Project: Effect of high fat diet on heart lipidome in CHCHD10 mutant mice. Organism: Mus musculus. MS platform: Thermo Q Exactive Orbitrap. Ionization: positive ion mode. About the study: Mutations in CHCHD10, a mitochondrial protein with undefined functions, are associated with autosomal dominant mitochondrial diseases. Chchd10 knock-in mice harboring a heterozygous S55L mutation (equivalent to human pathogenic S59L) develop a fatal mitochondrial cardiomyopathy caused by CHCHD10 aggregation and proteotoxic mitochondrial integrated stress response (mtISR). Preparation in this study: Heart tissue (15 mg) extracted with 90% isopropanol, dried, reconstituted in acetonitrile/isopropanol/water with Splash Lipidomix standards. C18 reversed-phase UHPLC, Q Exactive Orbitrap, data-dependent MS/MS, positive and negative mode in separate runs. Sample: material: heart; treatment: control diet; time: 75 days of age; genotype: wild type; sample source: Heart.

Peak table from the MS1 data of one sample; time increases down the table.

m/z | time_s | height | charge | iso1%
619.602 | 1544 | 4.9e5 | 1 | 44
892.868 | 1546 | 1.6e6 | 1 | 62
897.822 | 1546 | 3.8e5 | 1 | 71
988.925 | 1547 | 5.4e6 | 1 | 74
993.881 | 1547 | 6.1e5 | 1 | 60
593.586 | 1547 | 3.1e5 | 1 | 52
962.909 | 1548 | 5.9e6 | 1 | 72
866.853 | 1548 | 4.2e5 | 1 | 66
739.055 | 1548 | 2.5e5 | - | -
967.865 | 1549 | 6.9e5 | 1 | 65
807.572 | 1550 | 5.9e5 | 1 | 53
782.569 | 1550 | 3.9e5 | 1 | 51
874.857 | 1550 | 3.1e5 | - | -
734.569 | 1550 | 3.0e5 | 1 | 35
848.841 | 1552 | 3.1e5 | 1 | 58
735.062 | 1554 | 3.4e5 | - | -
1002.941 | 1555 | 6.1e5 | 1 | 64
972.933 | 1560 | 4.3e5 | 1 | 75
946.916 | 1563 | 9.2e5 | 1 | 67
862.858 | 1563 | 3.5e5 | 1 | 63
1016.957 | 1565 | 6.3e5 | 1 | 73
920.901 | 1566 | 5.6e5 | 1 | 68
990.941 | 1569 | 1.1e6 | 1 | 67
810.600 | 1570 | 1.7e6 | 1 | 66
834.600 | 1570 | 1.6e6 | 1 | 55
760.584 | 1570 | 1.4e6 | 1 | 46
792.553 | 1570 | 1.3e6 | 1 | 48
872.770 | 1570 | 1.2e6 | - | -
786.600 | 1570 | 1.1e6 | 1 | 39
768.553 | 1570 | 1.1e6 | 1 | 55
788.615 | 1570 | 1.1e6 | 1 | 53
836.614 | 1570 | 9.0e5 | 1 | 53
806.569 | 1570 | 7.5e5 | 1 | 55
776.558 | 1570 | 4.9e5 | - | -
899.789 | 1570 | 4.3e5 | - | -
782.570 | 1570 | 4.2e5 | 1 | 56
812.655 | 1570 | 3.8e5 | 1 | 54
734.570 | 1570 | 3.5e5 | - | -
748.527 | 1570 | 3.1e5 | - | -
758.570 | 1570 | 2.6e5 | 1 | 65
790.535 | 1570 | 2.5e5 | - | -
890.890 | 1581 | 2.6e5 | 1 | 73
807.573 | 1610 | 3.3e5 | - | -
834.601 | 1632 | 2.8e6 | 1 | 56
810.600 | 1632 | 2.0e6 | 1 | 49
806.569 | 1632 | 1.8e6 | 1 | 51
760.585 | 1632 | 1.6e6 | 1 | 47
788.616 | 1632 | 9.7e5 | 1 | 52
782.570 | 1632 | 7.6e5 | 1 | 50
786.601 | 1632 | 7.3e5 | 1 | 51
792.554 | 1632 | 7.1e5 | 1 | 51
872.770 | 1632 | 6.9e5 | - | -
758.570 | 1632 | 5.9e5 | - | -
734.569 | 1632 | 5.6e5 | - | -
768.554 | 1632 | 5.2e5 | 1 | 45
748.527 | 1632 | 3.5e5 | 1 | 46
790.537 | 1632 | 2.9e5 | 1 | 53
832.584 | 1632 | 2.9e5 | - | -
902.816 | 1641 | 6.2e6 | 1 | 63
848.770 | 1641 | 5.7e6 | 1 | 59
810.600 | 1641 | 5.6e6 | 1 | 51
806.569 | 1641 | 5.2e6 | 1 | 54
874.786 | 1641 | 5.1e6 | 1 | 62
760.585 | 1641 | 4.4e6 | 1 | 47
904.831 | 1641 | 4.0e6 | 1 | 54
788.616 | 1641 | 2.9e6 | 1 | 46
822.754 | 1641 | 2.8e6 | 1 | 56
900.801 | 1641 | 2.4e6 | 1 | 55
782.569 | 1641 | 2.3e6 | 1 | 46
786.601 | 1641 | 2.1e6 | 1 | 51
758.570 | 1641 | 1.8e6 | 1 | 50
792.553 | 1641 | 1.7e6 | 1 | 46
734.569 | 1641 | 1.5e6 | 1 | 45
846.755 | 1641 | 1.3e6 | 1 | 58
784.584 | 1641 | 1.2e6 | - | -
768.554 | 1641 | 1.2e6 | 1 | 47
872.770 | 1641 | 1.1e6 | 1 | 61
820.739 | 1641 | 1.1e6 | - | -
748.528 | 1641 | 8.5e5 | - | -
832.584 | 1641 | 7.6e5 | - | -
898.785 | 1641 | 6.2e5 | - | -
790.537 | 1641 | 6.1e5 | - | -
764.523 | 1641 | 5.4e5 | - | -
787.668 | 1641 | 4.7e5 | - | -
776.558 | 1641 | 4.4e5 | 1 | 44
930.848 | 1641 | 4.4e5 | - | -
815.700 | 1641 | 3.6e5 | - | -
766.579 | 1641 | 3.2e5 | - | -
812.655 | 1641 | 2.7e5 | - | -
682.598 | 1641 | 2.7e5 | 1 | 45
553.390 | 1642 | 5.4e5 | 1 | 36
365.106 | 1642 | 4.3e5 | 1 | 14
881.757 | 1645 | 2.2e6 | 1 | 61
855.741 | 1645 | 1.8e6 | 1 | 57
907.772 | 1645 | 1.2e6 | 1 | 60
853.726 | 1645 | 1.0e6 | - | -
909.786 | 1645 | 9.1e5 | 1 | 60
879.742 | 1645 | 9.0e5 | - | -
393.297 | 1645 | 5.8e5 | 1 | 22
905.759 | 1645 | 4.5e5 | 1 | 54
447.904 | 1645 | 3.0e5 | - | -
583.879 | 1645 | 2.8e5 | - | -
719.854 | 1645 | 2.5e5 | - | -
430.914 | 1646 | 8.5e5 | 1 | 8
362.926 | 1646 | 6.3e5 | - | -
498.901 | 1646 | 5.9e5 | - | -
702.863 | 1646 | 5.6e5 | - | -
566.889 | 1646 | 5.4e5 | - | -
770.851 | 1646 | 4.5e5 | - | -
634.876 | 1646 | 4.0e5 | - | -
395.411 | 1646 | 3.7e5 | - | -
838.838 | 1646 | 3.7e5 | - | -
497.480 | 1646 | 3.6e5 | 2 | 77
331.989 | 1646 | 2.8e5 | 3 | 74
993.952 | 1646 | 2.7e5 | 1 | 59
569.364 | 1646 | 2.5e5 | 1 | 30
608.877 | 1648 | 3.6e5 | - | -
540.889 | 1648 | 3.1e5 | - | -
923.745 | 1650 | 2.1e6 | 1 | 63
880.745 | 1650 | 6.3e5 | - | -
409.271 | 1650 | 4.2e5 | 1 | 19
935.507 | 1650 | 3.3e5 | 1 | 32
924.799 | 1650 | 2.8e5 | - | -
897.729 | 1651 | 4.0e6 | 1 | 60
871.714 | 1651 | 2.8e6 | 1 | 63
895.714 | 1651 | 2.2e6 | 1 | 57
869.698 | 1651 | 2.1e6 | 1 | 65
843.683 | 1651 | 9.9e5 | 1 | 67
921.729 | 1651 | 9.3e5 | 1 | 59
867.683 | 1651 | 6.0e5 | 1 | 56
854.728 | 1651 | 5.8e5 | - | -
827.709 | 1651 | 5.4e5 | 1 | 53
893.698 | 1651 | 5.1e5 | 1 | 49
841.666 | 1651 | 4.0e5 | 1 | 82
776.591 | 1651 | 3.3e5 | 3 | 102
851.708 | 1651 | 2.8e5 | 1 | 64
777.092 | 1651 | 2.8e5 | - | -
848.769 | 1652 | 6.5e6 | 1 | 61
784.582 | 1652 | 5.9e6 | 1 | 42
734.568 | 1652 | 5.8e6 | 1 | 47
792.552 | 1652 | 4.1e6 | 1 | 55
822.753 | 1652 | 3.3e6 | 1 | 54
703.574 | 1652 | 3.0e6 | 1 | 38
768.553 | 1652 | 2.8e6 | 1 | 47
900.799 | 1652 | 2.6e6 | 1 | 63
790.573 | 1652 | 2.3e6 | 1 | 53
748.526 | 1652 | 2.1e6 | 1 | 52
792.588 | 1652 | 1.5e6 | 1 | 50
813.685 | 1652 | 1.5e6 | 1 | 51
904.590 | 1652 | 1.5e6 | 1 | 47
820.737 | 1652 | 1.4e6 | 1 | 64
787.665 | 1652 | 1.4e6 | 1 | 37
766.535 | 1652 | 1.3e6 | 1 | 46
732.553 | 1652 | 1.2e6 | 1 | 35
759.635 | 1652 | 1.1e6 | 1 | 47
815.697 | 1652 | 1.0e6 | 1 | 40
856.581 | 1652 | 9.8e5 | 1 | 44
627.534 | 1652 | 9.6e5 | 1 | 34
932.108 | 1652 | 9.5e5 | - | -
577.518 | 1652 | 8.9e5 | 1 | 45
776.557 | 1652 | 8.8e5 | 1 | 50
898.784 | 1652 | 8.0e5 | 1 | 51
766.573 | 1652 | 7.6e5 | 1 | 67
931.908 | 1652 | 7.4e5 | - | -
682.597 | 1652 | 7.0e5 | 1 | 48
804.552 | 1652 | 6.0e5 | 1 | 50
753.613 | 1652 | 5.9e5 | 1 | 51
931.707 | 1652 | 5.7e5 | 1 | 37
1164.383 | 1652 | 5.5e5 | 2 | 81
780.551 | 1652 | 5.3e5 | 1 | 40
812.654 | 1652 | 5.0e5 | - | -
796.582 | 1652 | 4.8e5 | 1 | 42
752.559 | 1652 | 4.5e5 | 1 | 33
746.567 | 1652 | 4.4e5 | 1 | 36
872.558 | 1652 | 4.4e5 | 1 | 42
603.534 | 1652 | 4.4e5 | - | -
740.521 | 1652 | 4.4e5 | 1 | 41
744.589 | 1652 | 4.4e5 | 1 | 38
887.563 | 1652 | 4.1e5 | 1 | 62
811.667 | 1652 | 4.0e5 | - | -
744.552 | 1652 | 4.0e5 | - | -
638.571 | 1652 | 3.7e5 | 1 | 40
844.524 | 1652 | 3.6e5 | - | -
816.648 | 1652 | 3.6e5 | - | -
746.604 | 1652 | 3.5e5 | 1 | 51
1121.033 | 1652 | 3.5e5 | - | -
785.649 | 1652 | 3.4e5 | 1 | 46
818.607 | 1652 | 3.4e5 | 1 | 44
724.526 | 1652 | 3.2e5 | - | -
513.537 | 1652 | 3.1e5 | - | -
636.555 | 1652 | 3.0e5 | 1 | 24
729.589 | 1652 | 3.0e5 | - | -
934.705 | 1652 | 2.9e5 | 1 | 72
820.584 | 1652 | 2.9e5 | - | -
602.521 | 1652 | 2.9e5 | - | -
773.652 | 1652 | 2.7e5 | - | -
866.589 | 1652 | 2.7e5 | 1 | 74
612.555 | 1652 | 2.6e5 | - | -
816.585 | 1652 | 2.6e5 | - | -
829.797 | 1652 | 2.6e5 | - | -
742.536 | 1652 | 2.6e5 | - | -
842.589 | 1652 | 2.5e5 | - | -
864.574 | 1652 | 2.5e5 | - | -
902.815 | 1653 | 6.2e6 | 1 | 63
874.784 | 1653 | 5.9e6 | 1 | 65
904.829 | 1653 | 4.0e6 | 1 | 53
832.583 | 1653 | 3.1e6 | 1 | 56
764.521 | 1653 | 2.2e6 | 1 | 46
790.537 | 1653 | 2.0e6 | 1 | 45
846.753 | 1653 | 1.8e6 | 1 | 54
872.769 | 1653 | 1.3e6 | 1 | 65
731.605 | 1653 | 1.1e6 | 1 | 60
836.546 | 1653 | 1.1e6 | 1 | 54
828.550 | 1653 | 6.6e5 | 1 | 56
838.558 | 1653 | 5.6e5 | 1 | 36
794.722 | 1653 | 5.6e5 | 1 | 72
774.539 | 1653 | 5.3e5 | 1 | 72
814.631 | 1653 | 5.1e5 | - | -
537.535 | 1653 | 4.8e5 | 1 | 31
932.309 | 1653 | 4.7e5 | - | -
935.107 | 1653 | 4.6e5 | - | -
565.566 | 1653 | 4.6e5 | - | -
710.628 | 1653 | 4.4e5 | 1 | 44
706.538 | 1653 | 4.4e5 | - | -
756.552 | 1653 | 4.3e5 | 1 | 33
870.548 | 1653 | 4.1e5 | - | -
812.547 | 1653 | 3.8e5 | 1 | 48
738.645 | 1653 | 3.7e5 | - | -
796.736 | 1653 | 3.7e5 | - | -
854.553 | 1653 | 3.7e5 | - | -
801.683 | 1653 | 3.7e5 | 1 | 67
852.537 | 1653 | 3.6e5 | - | -
840.573 | 1653 | 3.4e5 | 1 | 59
932.509 | 1653 | 3.3e5 | - | -
880.565 | 1653 | 2.8e5 | - | -
926.813 | 1653 | 2.8e5 | 1 | 85
708.613 | 1653 | 2.7e5 | 1 | 53
662.571 | 1653 | 2.6e5 | - | -
1164.633 | 1654 | 4.0e5 | 2 | 107
776.759 | 1654 | 3.4e5 | - | -
934.910 | 1654 | 3.4e5 | - | -
779.257 | 1654 | 3.2e5 | 3 | 116
1168.380 | 1654 | 2.8e5 | 2 | 106
1119.034 | 1654 | 2.5e5 | - | -
830.568 | 1656 | 1.2e6 | 1 | 63
930.847 | 1656 | 1.0e6 | 1 | 75
928.830 | 1656 | 4.6e5 | 1 | 77
935.307 | 1656 | 3.6e5 | - | -
281.197 | 1798 | 1.4e6 | - | -
